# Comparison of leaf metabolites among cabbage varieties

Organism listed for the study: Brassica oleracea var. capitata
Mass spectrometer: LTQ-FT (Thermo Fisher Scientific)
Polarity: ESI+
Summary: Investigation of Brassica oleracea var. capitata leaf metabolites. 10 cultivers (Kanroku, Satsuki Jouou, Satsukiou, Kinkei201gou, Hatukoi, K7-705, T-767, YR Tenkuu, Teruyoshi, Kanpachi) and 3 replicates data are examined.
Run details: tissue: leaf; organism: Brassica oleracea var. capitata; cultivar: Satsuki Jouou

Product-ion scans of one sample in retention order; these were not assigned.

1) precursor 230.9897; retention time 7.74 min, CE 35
Peak m/z;height
214.1046;1.00
213.1177;0.44
203.2497;0.13
202.1977;0.21
186.0289;0.34
185.0483;0.61
171.0159;0.34
159.1243;0.61
157.0694;0.12
130.1221;0.21

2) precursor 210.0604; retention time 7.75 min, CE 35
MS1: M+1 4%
Peak m/z;height
192.9189;1.00
175.0057;0.06

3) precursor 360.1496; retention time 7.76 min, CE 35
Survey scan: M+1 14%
Peak m/z;height
342.8752;0.66
324.8608;1.00
324.1482;0.10
288.8816;0.13
276.7462;0.05
198.1446;0.12
180.0755;0.06
162.9985;0.06
145.0460;0.04
127.1348;0.06

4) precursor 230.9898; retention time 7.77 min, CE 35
Peak m/z;height
214.2286;0.22
213.0835;1.00
207.8169;0.08
199.1753;0.08
189.0991;0.14
188.0966;0.09
184.9881;0.33
169.1305;0.10
159.1650;0.47
129.1041;0.14

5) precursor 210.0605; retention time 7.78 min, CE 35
Peak m/z;height
192.9453;1.00
175.0568;0.06

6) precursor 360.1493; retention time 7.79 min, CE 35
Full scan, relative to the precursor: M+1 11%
Peak m/z;height
342.8447;0.56
342.0992;0.08
324.9803;1.00
324.3209;0.29
306.7777;0.11
288.9376;0.14
198.1957;0.08
180.1645;0.07
163.0371;0.07
127.1260;0.07

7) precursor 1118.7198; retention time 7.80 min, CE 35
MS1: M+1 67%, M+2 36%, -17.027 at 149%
Peak m/z;height
668.1545;1.00

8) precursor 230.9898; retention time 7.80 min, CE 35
Peak m/z;height
214.1357;1.00
213.0121;0.43
212.1098;0.17
203.2438;0.14
200.0693;0.28
199.0847;0.19
188.0806;0.15
185.0963;0.41
183.8852;0.19
169.1525;0.24

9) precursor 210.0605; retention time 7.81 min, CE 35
Peak m/z;height
192.8853;1.00
174.9295;0.05

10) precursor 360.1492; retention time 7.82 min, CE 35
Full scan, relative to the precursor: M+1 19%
Peak m/z;height
342.9191;0.59
341.7308;0.09
324.8756;1.00
324.1631;0.17
307.1884;0.05
288.8006;0.12
198.1335;0.08
180.1265;0.05
162.9602;0.04
126.9803;0.04

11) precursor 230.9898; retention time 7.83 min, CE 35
Peak m/z;height
214.0786;0.52
213.0918;0.80
202.1436;0.26
201.1138;0.27
185.0719;0.72
175.1039;0.39
169.1317;0.27
159.0595;1.00
158.0792;0.29
142.9490;0.38

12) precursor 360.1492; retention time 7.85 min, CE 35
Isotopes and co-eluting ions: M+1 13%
Peak m/z;height
342.7041;0.66
341.0267;0.05
325.0100;1.00
324.2375;0.20
306.6735;0.14
289.0301;0.15
288.2692;0.06
198.1995;0.06
145.0931;0.04
118.1555;0.06

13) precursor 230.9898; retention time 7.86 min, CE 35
Peak m/z;height
214.1547;1.00
213.1778;1.00
201.7813;0.19
199.0223;0.19
195.1971;0.45
187.9925;0.26
185.0285;0.45
159.1132;0.65
151.1887;0.17
149.1424;0.19

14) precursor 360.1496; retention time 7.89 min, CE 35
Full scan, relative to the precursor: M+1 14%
Peak m/z;height
342.9693;0.43
342.2427;0.20
324.9479;1.00
323.9361;0.19
306.9553;0.06
288.9410;0.20
198.1091;0.05
179.9941;0.05
163.0618;0.07
127.0931;0.06

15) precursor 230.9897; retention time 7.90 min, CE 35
Peak m/z;height
213.1613;1.00
212.2337;0.11
203.1457;0.30
198.8378;0.16
189.9599;0.10
186.1290;0.16
185.0734;0.51
159.1457;0.48
144.9745;0.07
70.0694;0.42

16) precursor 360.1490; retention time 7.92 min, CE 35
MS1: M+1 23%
Peak m/z;height
342.8659;0.62
341.8922;0.10
324.6848;1.00
306.9471;0.10
288.8567;0.12
198.0155;0.05
180.0180;0.06
163.1795;0.04
127.1078;0.04
118.1452;0.07

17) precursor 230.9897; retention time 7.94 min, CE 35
Peak m/z;height
214.1211;0.26
212.9711;1.00
208.2391;0.11
203.0920;0.23
185.0255;0.13
183.9053;0.07
168.1407;0.11
159.1836;0.26
145.1445;0.46
143.9259;0.07

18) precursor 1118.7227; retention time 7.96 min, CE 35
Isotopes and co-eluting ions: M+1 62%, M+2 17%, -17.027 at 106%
Peak m/z;height
988.2083;0.25
889.7880;1.00

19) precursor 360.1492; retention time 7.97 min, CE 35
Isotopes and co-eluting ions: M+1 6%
Peak m/z;height
342.7157;0.65
324.8085;1.00
324.1345;0.15
306.8702;0.08
305.8711;0.04
288.7676;0.13
258.0610;0.03
198.0370;0.05
180.1842;0.06
118.1566;0.05

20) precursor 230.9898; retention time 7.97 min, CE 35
Peak m/z;height
214.2234;0.29
213.2079;0.49
203.2402;0.18
185.1454;0.54
169.0806;0.06
159.1525;1.00
156.1022;0.06
144.0050;0.17
105.0337;0.08
70.9918;0.06

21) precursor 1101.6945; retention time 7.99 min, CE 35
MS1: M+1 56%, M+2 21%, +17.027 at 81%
Peak m/z;height
1083.4998;0.24
1043.4119;0.18
892.2789;0.05
891.4159;0.07
665.3214;1.00
647.2559;0.31
607.3806;0.10
486.2354;0.07
485.2512;0.17
339.1958;0.05

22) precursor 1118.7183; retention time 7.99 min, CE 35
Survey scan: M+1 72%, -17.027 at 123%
Peak m/z;height
1100.4673;0.81
1086.3829;0.68
339.3852;1.00

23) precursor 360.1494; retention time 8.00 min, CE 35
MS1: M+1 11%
Peak m/z;height
342.8610;0.72
342.0063;0.10
324.9388;1.00
324.2932;0.40
288.9793;0.19
258.9682;0.05
180.2088;0.07
163.0954;0.06
144.8286;0.05
118.0925;0.10

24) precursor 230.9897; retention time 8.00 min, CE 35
Peak m/z;height
213.2262;1.00
203.0210;0.27
199.1727;0.11
195.0150;0.08
186.8521;0.09
174.0307;0.14
134.9923;0.11
129.9653;0.07
123.1532;0.09
121.0116;0.09

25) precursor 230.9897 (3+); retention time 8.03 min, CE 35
Peak m/z;height
214.1590;0.43
213.0064;1.00
212.2079;0.21
202.4302;0.20
187.0567;0.32
185.2224;0.30
169.2124;0.51
159.0125;0.40
118.2080;0.23
74.3288;0.20

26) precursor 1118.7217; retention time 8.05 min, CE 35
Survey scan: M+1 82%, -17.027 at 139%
Peak m/z;height
878.2715;0.37
609.2701;1.00

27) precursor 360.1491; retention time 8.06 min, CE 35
Peak m/z;height
342.8258;0.76
325.0038;1.00
324.3798;0.35
307.0642;0.10
306.2801;0.08
289.0990;0.08
276.9203;0.05
198.0408;0.06
180.1743;0.10
163.0603;0.09

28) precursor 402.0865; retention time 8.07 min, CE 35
Peak m/z;height
383.9270;0.82
374.1486;0.14
338.2213;0.71
337.2312;1.00
315.1522;0.25
240.0877;0.36
223.0074;0.31

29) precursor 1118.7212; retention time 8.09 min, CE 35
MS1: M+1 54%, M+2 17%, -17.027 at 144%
Peak m/z;height
1021.8917;1.00

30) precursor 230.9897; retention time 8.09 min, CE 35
Peak m/z;height
214.0884;1.00
212.9803;0.61
212.1273;0.18
185.0218;0.29
184.0988;0.23
170.9235;0.17
169.0640;0.31
162.9891;0.16
146.9422;0.15
133.9693;0.14
